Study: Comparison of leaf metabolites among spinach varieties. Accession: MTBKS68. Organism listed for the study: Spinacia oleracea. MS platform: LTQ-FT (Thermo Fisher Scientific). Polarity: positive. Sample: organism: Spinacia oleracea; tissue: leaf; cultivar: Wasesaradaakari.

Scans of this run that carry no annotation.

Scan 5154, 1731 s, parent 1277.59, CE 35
{661.18, 100} | {1038.37, 63} | {1114.95, 30} | {1249.64, 63}

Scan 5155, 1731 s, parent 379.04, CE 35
{310.00, 32} | {310.99, 100}

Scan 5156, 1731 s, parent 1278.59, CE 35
{1084.23, 94} | {1086.03, 29} | {1089.78, 100} | {1115.58, 35}

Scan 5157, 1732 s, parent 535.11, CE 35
{359.10, 100}

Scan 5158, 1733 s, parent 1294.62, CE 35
{955.27, 100} | {1267.29, 26} | {1269.29, 32} | {1270.80, 29}

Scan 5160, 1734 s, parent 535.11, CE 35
{359.07, 100}

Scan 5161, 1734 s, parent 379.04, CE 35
{310.12, 42} | {311.03, 100}

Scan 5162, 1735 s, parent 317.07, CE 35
{153.11, 12} | {165.17, 5} | {302.04, 100} | {303.17, 8}

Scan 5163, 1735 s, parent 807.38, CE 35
{359.19, 27} | {435.24, 33} | {575.69, 22} | {585.06, 23} | {602.69, 19} | {627.15, 37} | {647.79, 19} | {713.81, 100} | {761.19, 31} | {789.23, 88}

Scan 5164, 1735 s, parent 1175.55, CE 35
{552.58, 56} | {586.18, 20} | {707.41, 60} | {875.00, 32} | {924.26, 40} | {985.05, 9} | {1026.11, 99} | {1080.91, 100} | {1081.53, 93} | {1096.15, 23}

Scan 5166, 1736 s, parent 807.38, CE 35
{559.32, 62} | {627.24, 51} | {629.38, 43} | {651.42, 52} | {701.35, 36} | {757.80, 45} | {760.93, 71} | {763.28, 100} | {775.20, 69} | {789.04, 40}

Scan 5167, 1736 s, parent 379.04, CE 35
{309.99, 32} | {311.02, 100}

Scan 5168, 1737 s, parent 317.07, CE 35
{153.09, 12} | {165.22, 5} | {302.08, 100} | {303.20, 8}

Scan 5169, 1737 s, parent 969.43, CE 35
{474.04, 8} | {597.02, 16} | {639.00, 21} | {923.22, 48} | {931.12, 100}

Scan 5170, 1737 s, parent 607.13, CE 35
{359.14, 100} | {395.24, 8}

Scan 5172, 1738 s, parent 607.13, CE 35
{359.09, 100} | {395.18, 6}

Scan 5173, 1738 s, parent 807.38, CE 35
{269.04, 24} | {631.19, 67} | {644.81, 58} | {646.07, 26} | {743.26, 50} | {746.33, 34} | {763.32, 28} | {779.38, 49} | {785.27, 100} | {789.12, 75}

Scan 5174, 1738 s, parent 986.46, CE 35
{365.28, 32} | {389.39, 19} | {407.54, 26} | {408.97, 25} | {425.21, 57} | {435.50, 100} | {789.17, 43} | {862.81, 16} | {885.19, 12} | {949.63, 53}

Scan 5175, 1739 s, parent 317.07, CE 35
{153.14, 12} | {302.11, 100} | {303.09, 8}

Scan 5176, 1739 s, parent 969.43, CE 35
{442.56, 9} | {660.23, 35} | {661.82, 9} | {685.41, 13} | {726.92, 35} | {743.29, 10} | {752.30, 15} | {792.99, 100} | {877.39, 22} | {911.40, 69}

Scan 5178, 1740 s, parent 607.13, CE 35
{359.10, 100} | {395.21, 5}

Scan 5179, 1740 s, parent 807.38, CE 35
{471.14, 60} | {553.19, 62} | {612.92, 36} | {644.77, 100} | {722.81, 35} | {723.59, 48} | {753.38, 35} | {761.11, 32} | {763.27, 53} | {765.07, 44}

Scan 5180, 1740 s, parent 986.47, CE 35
{365.31, 20} | {407.23, 92} | {435.25, 100} | {436.99, 37} | {453.30, 95} | {742.96, 71} | {755.32, 41} | {761.54, 22} | {788.89, 27} | {951.79, 24}

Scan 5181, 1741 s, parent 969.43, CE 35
{298.94, 8} | {540.25, 22} | {595.43, 10} | {645.40, 87} | {741.45, 21} | {747.04, 14} | {810.08, 100} | {853.63, 52} | {895.47, 22} | {937.12, 15}

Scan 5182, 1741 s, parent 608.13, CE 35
{359.12, 100} | {360.21, 80} | {395.22, 38} | {396.25, 9}

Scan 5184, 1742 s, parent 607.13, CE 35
{359.08, 100} | {395.29, 6}

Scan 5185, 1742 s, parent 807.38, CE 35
{409.16, 25} | {437.29, 21} | {613.32, 26} | {675.27, 38} | {687.27, 35} | {729.47, 33} | {743.21, 41} | {757.58, 38} | {775.28, 28} | {789.30, 100}

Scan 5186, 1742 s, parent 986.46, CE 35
{327.34, 46} | {425.02, 49} | {713.39, 64} | {743.32, 63} | {761.23, 35} | {824.53, 66} | {829.93, 100} | {883.96, 49} | {896.33, 34} | {912.00, 43}

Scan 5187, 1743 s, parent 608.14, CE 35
{359.14, 100} | {360.13, 88} | {363.19, 7} | {395.19, 76} | {396.24, 21}

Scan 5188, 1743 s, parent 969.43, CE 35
{526.13, 16} | {732.47, 48} | {822.48, 94} | {937.40, 100}
